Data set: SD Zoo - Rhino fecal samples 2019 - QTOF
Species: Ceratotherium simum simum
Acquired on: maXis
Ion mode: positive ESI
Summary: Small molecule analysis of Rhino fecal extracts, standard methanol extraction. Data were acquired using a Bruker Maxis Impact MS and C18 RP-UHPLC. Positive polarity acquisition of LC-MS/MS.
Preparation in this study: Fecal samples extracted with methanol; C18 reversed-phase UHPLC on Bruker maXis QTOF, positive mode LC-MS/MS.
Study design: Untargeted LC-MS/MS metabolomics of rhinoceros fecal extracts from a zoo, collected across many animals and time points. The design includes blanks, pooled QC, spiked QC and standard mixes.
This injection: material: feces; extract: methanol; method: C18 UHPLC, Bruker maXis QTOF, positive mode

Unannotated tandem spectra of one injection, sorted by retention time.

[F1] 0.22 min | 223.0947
136.932	999
154.943	729
174.984	729
156.975	666
118.921	487
138.965	420
172.953	378
162.993	238
190.964	215
185.972	183
218.984	168
184.970	144
164.992	140
126.973	139
154.965	133
148.962	124
108.962	121
202.983	113
144.982	111
145.984	106
163.999	105
199.969	92

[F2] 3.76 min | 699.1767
387.076	999
369.066	275
388.078	117
343.088	113
367.211	88
699.175	87
391.067	74
369.177	62
415.195	59
369.218	55
370.066	55
355.184	54
397.060	53
353.094	53

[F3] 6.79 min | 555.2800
553.281	999
552.263	171
555.282	135
523.281	131
137.059	126
123.042	117
181.081	100
193.087	91
235.134	82
525.282	78
209.075	76
237.111	70
295.145	68
327.139	68
522.261	67
253.105	62
307.181	59
309.164	59
351.176	55
179.111	53
279.157	52
495.269	51

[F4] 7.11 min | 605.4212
605.424	999
197.079	85
181.085	81
123.041	81
137.058	80
211.094	66
255.123	59
311.151	53
603.383	51
309.164	48
195.103	46
281.138	46
253.102	40
249.113	39
209.079	38
237.144	37
223.097	34
123.079	31
179.068	31
137.097	30
159.122	30
285.130	29

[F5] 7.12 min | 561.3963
561.396	999
271.113	52
123.044	51
181.080	47
209.081	46
223.096	40
193.086	37
195.101	30
197.082	29
137.097	29
283.114	29
255.120	26
313.159	23
369.185	22
319.231	21
251.124	21
281.139	21
347.254	21
559.264	20
165.050	20
191.110	20
253.143	19

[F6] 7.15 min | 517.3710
517.371	999
123.042	154
137.058	113
181.084	104
197.079	76
237.107	67
255.118	66
121.059	56
195.097	51
171.107	50
209.077	50
277.145	48
113.063	47
271.116	46
245.075	45
459.313	41
347.265	40
193.084	39
313.154	39
99.046	36
123.079	36
97.029	33

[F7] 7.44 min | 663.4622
663.466	999
195.099	105
329.153	47
181.086	44
197.078	43
211.093	43
351.177	38
253.102	37
123.081	35
237.109	35
283.111	35
137.060	34
357.153	32
123.043	31
177.088	31
343.178	30
251.128	29
327.146	29
255.126	26
239.090	26
271.121	25
235.129	25

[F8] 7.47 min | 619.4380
619.439	999
540.007	487
477.989	193
558.019	178
475.996	136
415.976	95
455.987	84
393.971	66
413.984	64
123.042	63
351.963	59
137.058	57
331.957	34
289.945	33
223.097	33
209.080	33
478.982	30
541.013	30
353.956	28
125.991	27
290.921	27
195.099	27

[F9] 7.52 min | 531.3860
531.387	999
123.043	165
255.120	98
137.058	93
181.083	67
197.077	47
267.120	44
123.083	39
169.084	38
193.084	36
211.091	35
209.079	34
271.121	26
154.061	26
253.140	25
121.064	25
251.121	25
183.064	25
529.343	24
179.106	24
138.062	24
179.072	24

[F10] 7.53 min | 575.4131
575.414	999
123.042	114
181.088	80
255.123	78
197.079	68
253.142	67
195.101	66
329.153	64
293.137	56
269.136	53
179.105	49
330.158	46
177.090	45
297.133	45
193.086	43
313.171	42
223.095	40
237.107	40
121.063	37
573.410	36
137.060	36
183.063	33

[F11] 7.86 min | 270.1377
240.126	999
210.115	513
196.099	510
203.108	437
231.121	332
218.132	327
195.094	272
189.091	215
209.093	180
252.128	162
204.114	153
218.094	151
230.095	150
237.106	134
202.096	133
225.105	132
233.117	125
188.084	121
211.120	111
232.111	107
190.101	106
261.129	106

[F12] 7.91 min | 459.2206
457.350	999
183.063	168
181.085	117
255.122	102
197.078	95
269.137	86
237.110	85
137.058	71
123.041	67
123.080	64
329.160	64
193.087	63
97.066	49
135.085	47
267.122	46
